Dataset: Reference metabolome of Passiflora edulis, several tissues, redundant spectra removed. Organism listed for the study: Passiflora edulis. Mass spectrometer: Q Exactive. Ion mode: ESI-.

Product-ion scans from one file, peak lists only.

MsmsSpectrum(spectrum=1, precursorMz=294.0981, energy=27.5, peak_mz=np.array([55.0175,57.0332,59.0125,71.0125,73.0281,83.0125,85.0282,89.0230,95.0125,99.0075,101.0232,113.0232,131.0366,143.0340,159.0290,161.0446,205.0348]), h=np.array([54,51,134,999,273,98,405,53,74,130,467,425,60,48,108,950,53]))

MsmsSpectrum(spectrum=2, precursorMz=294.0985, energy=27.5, peak_mz=np.array([55.0174,57.0332,59.0126,71.0126,73.0282,83.0127,85.0283,89.0232,95.0127,99.0076,101.0233,113.0234,131.0365,143.0338,159.0289,161.0447,205.0352]), h=np.array([66,70,158,999,292,99,395,66,70,108,445,438,48,42,106,916,36]))

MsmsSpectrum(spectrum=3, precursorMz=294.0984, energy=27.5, peak_mz=np.array([55.0176,57.0332,59.0125,71.0125,73.0281,83.0126,85.0282,89.0232,95.0126,99.0075,101.0232,113.0233,131.0364,143.0337,159.0290,161.0446,205.0347]), h=np.array([58,45,158,999,282,114,445,50,78,120,452,415,45,47,115,810,31]))

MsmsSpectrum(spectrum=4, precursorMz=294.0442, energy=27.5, peak_mz=np.array([147.0138,162.0374,206.0274,207.0308]), h=np.array([241,497,999,56]))

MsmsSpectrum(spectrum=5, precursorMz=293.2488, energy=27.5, peak_mz=np.array([71.0122,96.9589,113.9336,221.1534,236.1045,283.7572,293.2480]), h=np.array([35,546,25,34,51,29,999]))

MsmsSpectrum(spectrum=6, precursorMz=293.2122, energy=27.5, peak_mz=np.array([57.0330,59.0124,69.0329,71.0124,89.0231,97.0646,113.0962,123.0801,125.0960,141.1273,149.0964,161.0443,185.1175,197.1168,209.9217,220.1472,221.1545,236.1047,249.2215,275.2010,293.2120]), h=np.array([12,11,5,16,7,10,5,11,48,14,23,10,90,28,5,5,11,6,8,6,999]))

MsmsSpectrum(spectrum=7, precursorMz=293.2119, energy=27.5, peak_mz=np.array([57.0332,59.0124,113.0961,114.0995,139.1120,167.1065,171.1017,177.1281,179.1067,195.1380,229.2471,249.2217,275.2009,293.2120]), h=np.array([30,14,155,5,12,21,11,7,16,24,5,19,18,999]))

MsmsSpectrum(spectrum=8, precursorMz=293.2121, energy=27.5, peak_mz=np.array([59.0124,71.0124,79.9562,89.0232,96.9589,99.0803,193.1229,220.1464,221.1546,236.1048,293.2122]), h=np.array([71,54,34,40,999,379,160,37,83,34,806]))

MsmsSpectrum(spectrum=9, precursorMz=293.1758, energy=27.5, peak_mz=np.array([71.0125,177.0909,192.1143,205.1227,220.1461,221.1540,222.1573,236.1050,237.1091,293.1755]), h=np.array([75,54,69,52,426,999,71,745,48,82]))

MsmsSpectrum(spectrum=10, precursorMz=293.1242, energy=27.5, peak_mz=np.array([59.0125,71.0126,72.9918,83.0126,85.0283,85.0645,87.0074,89.0231,95.0123,96.9585,101.0232,113.0231,113.0594,119.0338,127.0750,131.0703,132.0736,161.0456,293.1239]), h=np.array([580,332,33,46,135,252,37,346,29,39,169,115,80,79,30,891,48,27,999]))

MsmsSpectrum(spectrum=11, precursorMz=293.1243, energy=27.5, peak_mz=np.array([59.0125,71.0124,72.9920,85.0281,85.0646,89.0232,101.0232,113.0229,113.0598,119.0337,131.0701,161.0444,209.7642,238.1997,293.1241]), h=np.array([352,256,41,112,120,257,149,93,62,81,478,56,45,48,999]))

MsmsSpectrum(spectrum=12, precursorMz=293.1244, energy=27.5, peak_mz=np.array([59.0125,71.0125,85.0282,85.0646,89.0232,101.0232,113.0234,113.0598,119.0339,131.0704,132.0739,147.0291,293.1243]), h=np.array([196,105,54,82,119,94,42,16,55,408,15,25,999]))

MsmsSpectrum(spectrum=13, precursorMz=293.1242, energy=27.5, peak_mz=np.array([58.0046,59.0125,71.0125,72.9918,73.0283,83.0126,85.0282,85.0645,89.0231,101.0232,113.0232,113.0595,115.0753,119.0339,131.0703,132.0738,173.0809,293.1241]), h=np.array([21,413,214,17,18,18,83,189,169,125,62,24,17,66,548,23,19,999]))

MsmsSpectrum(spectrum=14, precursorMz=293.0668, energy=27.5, peak_mz=np.array([57.0332,59.0126,71.0125,84.0442,85.0282,89.0232,100.0391,101.0233,103.0389,119.0492,129.0182,147.0289,163.0392,164.0429,233.1003,251.1120]), h=np.array([45,61,37,35,283,31,32,212,53,330,999,695,512,35,35,61]))

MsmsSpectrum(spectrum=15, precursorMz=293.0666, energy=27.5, peak_mz=np.array([59.0125,71.0126,85.0282,101.0232,119.0492,129.0183,147.0289,163.0392]), h=np.array([32,43,415,304,532,999,223,803]))

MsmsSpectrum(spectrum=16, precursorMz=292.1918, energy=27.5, peak_mz=np.array([59.0124,156.1384,157.1415,200.1285,221.1540,236.1046]), h=np.array([37,999,40,62,52,36]))

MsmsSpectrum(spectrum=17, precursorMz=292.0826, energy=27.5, peak_mz=np.array([59.0125,71.0124,85.0282,85.0647,89.0232,101.0231,102.0549,113.0233,117.0333,119.0491,120.0527,128.0341,131.0702,145.0285,146.0449,163.0392,202.0867,204.1019,230.0823,248.0919,274.0710,292.0829]), h=np.array([168,101,81,48,126,74,376,60,46,990,44,448,295,388,999,197,62,37,38,51,101,292]))

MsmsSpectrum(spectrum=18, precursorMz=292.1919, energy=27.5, peak_mz=np.array([156.1384,157.1419,200.1285,221.1544,236.1048]), h=np.array([999,41,61,54,34]))

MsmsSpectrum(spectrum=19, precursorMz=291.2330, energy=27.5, peak_mz=np.array([59.0123,71.0126,149.0082,291.2328]), h=np.array([8,7,5,999]))

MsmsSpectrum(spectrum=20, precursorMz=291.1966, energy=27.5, peak_mz=np.array([57.0332,59.0126,71.0129,83.0489,93.0336,95.0490,109.0648,111.0804,112.0836,113.0953,135.1167,137.0958,149.0955,167.1066,177.0918,177.1272,179.1069,195.1382,203.1443,247.2067,270.2694,273.1856,291.1965]), h=np.array([24,33,5,12,5,12,9,157,9,6,7,9,8,28,5,30,24,96,5,32,6,18,999]))

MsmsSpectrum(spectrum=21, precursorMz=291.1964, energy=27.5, peak_mz=np.array([57.0330,59.0121,83.0488,93.0700,97.0643,111.0802,121.1012,125.0961,143.1490,185.1176,195.1381,197.1176,209.1188,211.1336,245.9052,247.2058,263.2052,273.1866,285.2231,291.1965]), h=np.array([35,8,12,9,15,13,120,70,8,125,9,32,10,13,9,10,9,46,9,999]))

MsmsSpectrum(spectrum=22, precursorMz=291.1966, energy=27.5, peak_mz=np.array([59.0124,71.0127,73.0281,74.8887,97.0646,121.0282,160.1427,165.1267,193.1229,211.1335,270.9404,291.1969]), h=np.array([110,43,128,35,679,100,41,61,234,538,46,999]))

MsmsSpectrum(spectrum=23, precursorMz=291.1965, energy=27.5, peak_mz=np.array([57.0331,59.0125,93.0699,95.0495,97.0644,111.0806,121.1011,123.0802,125.0961,141.1275,147.0803,167.1072,171.1015,177.1275,185.1175,186.1211,195.1381,197.1174,209.1174,211.1331,223.1337,247.1338,247.2056,263.1642,273.1864,289.1809,291.1965]), h=np.array([18,10,13,5,11,25,107,11,57,9,5,6,7,7,117,5,21,28,13,18,9,5,16,7,16,6,999]))

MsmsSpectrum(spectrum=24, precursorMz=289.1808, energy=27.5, peak_mz=np.array([119.0855,125.0961,160.0887,233.1542,289.1808]), h=np.array([833,156,42,209,999]))

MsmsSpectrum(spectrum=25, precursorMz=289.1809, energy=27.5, peak_mz=np.array([119.0855,120.0888,125.0961,233.1541,271.1706,289.1808]), h=np.array([999,42,126,89,43,705]))

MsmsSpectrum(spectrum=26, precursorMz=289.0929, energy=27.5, peak_mz=np.array([57.0331,59.0123,71.0124,72.9919,83.0126,84.0203,85.0282,111.0077,115.0754,128.0340,129.0184,137.0961,147.0292,155.1067,173.0079,183.1019,184.1056,202.9866,253.0713,271.0817,289.0930]), h=np.array([140,50,41,123,94,76,999,125,348,32,429,237,97,117,35,536,41,36,134,60,74]))

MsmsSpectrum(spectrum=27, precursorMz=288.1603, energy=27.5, peak_mz=np.array([93.0333,108.0443,109.0283,134.0237,135.0318,136.0393,137.0234,137.0426,176.0343,288.1602]), h=np.array([16,38,45,394,86,375,20,14,42,999]))

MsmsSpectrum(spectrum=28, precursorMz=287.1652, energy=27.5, peak_mz=np.array([115.0540,117.0698,118.0731,125.0961,287.1652]), h=np.array([43,999,44,113,835]))

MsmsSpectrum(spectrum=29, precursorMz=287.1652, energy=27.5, peak_mz=np.array([59.0125,65.0383,102.0462,115.0542,117.0699,118.0731,121.0647,125.0961,147.0807,160.0885,171.0807,186.1043,187.1478,231.1388,243.1747,287.1652]), h=np.array([63,32,23,33,737,28,39,83,43,51,23,24,44,118,43,999]))

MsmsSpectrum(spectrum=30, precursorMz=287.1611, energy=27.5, peak_mz=np.array([74.0234,116.0705,130.0863,131.0899,155.0816,269.1505,287.1614]), h=np.array([117,47,999,32,405,383,139]))

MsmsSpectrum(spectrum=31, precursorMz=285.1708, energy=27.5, peak_mz=np.array([183.1382,211.1333,212.1368]), h=np.array([78,999,55]))

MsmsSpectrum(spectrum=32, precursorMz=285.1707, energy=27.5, peak_mz=np.array([183.1382,211.1333,212.1369,285.1708]), h=np.array([70,999,55,38]))

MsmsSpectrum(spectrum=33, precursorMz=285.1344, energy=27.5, peak_mz=np.array([57.0332,72.9918,75.0075,85.0282,169.1226,171.1018,197.1176,198.1208,221.1177,223.1333,241.1082,241.1444,285.1343]), h=np.array([38,169,35,200,159,244,999,57,32,45,61,69,851]))

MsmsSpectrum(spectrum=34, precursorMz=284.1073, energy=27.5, peak_mz=np.array([74.0234,109.0395,110.0963,111.0552,122.0962,125.0708,150.0912,164.0942,179.1182,206.1289,211.1079,223.1082,224.1118,257.0965,269.0442]), h=np.array([93,52,75,75,40,147,35,43,553,67,52,999,40,58,73]))

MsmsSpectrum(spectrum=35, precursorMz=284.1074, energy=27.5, peak_mz=np.array([74.0234,97.0393,108.0807,109.0396,110.0964,111.0551,122.0962,125.0711,135.0551,150.0913,169.0614,179.1181,223.1082,224.1121,257.0963]), h=np.array([115,32,34,55,90,99,38,132,40,32,33,511,999,57,67]))

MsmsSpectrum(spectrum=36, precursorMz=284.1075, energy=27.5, peak_mz=np.array([59.0124,74.0235,97.0396,109.0398,110.0963,111.0553,122.0966,125.0710,135.0551,150.0909,179.1182,211.1090,223.1082,224.1113,257.0965,269.0785]), h=np.array([37,77,31,59,83,66,34,96,32,33,500,32,999,58,64,40]))

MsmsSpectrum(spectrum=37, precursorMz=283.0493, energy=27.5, peak_mz=np.array([58.9947,59.0125,71.0125,85.0281,87.0075,89.0231,101.0231,102.9847,113.0233,161.0446,249.0605,283.0492]), h=np.array([236,93,127,46,114,65,59,999,57,48,43,146]))

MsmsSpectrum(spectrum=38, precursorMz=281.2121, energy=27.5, peak_mz=np.array([57.0331,59.0125,71.0125,73.0281,83.0486,89.0229,99.0804,101.0233,161.0443,179.1430,181.1228,195.1382,196.1412,263.2013,264.2052,281.2121]), h=np.array([10,91,15,7,10,11,24,14,8,11,7,220,10,213,17,999]))

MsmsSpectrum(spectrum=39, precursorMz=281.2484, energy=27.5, peak_mz=np.array([58.0188,281.2484]), h=np.array([5,999]))

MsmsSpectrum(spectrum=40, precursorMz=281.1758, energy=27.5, peak_mz=np.array([57.0331,59.0125,69.0332,71.0125,73.0281,83.0490,85.0283,89.0230,95.0489,96.9589,101.0229,109.0642,111.0803,113.0234,119.0335,123.0801,125.0959,127.0752,137.0235,139.1117,141.0910,149.0959,153.0909,155.1062,169.0860,170.0893,171.1014,171.1163,183.1019,195.1382,223.1334,235.1697,237.1496,245.1161,263.1653,281.1756]), h=np.array([49,650,37,141,40,36,38,77,40,74,77,40,351,52,36,50,148,62,39,38,43,33,50,34,999,46,69,34,181,34,70,119,57,45,219,470]))
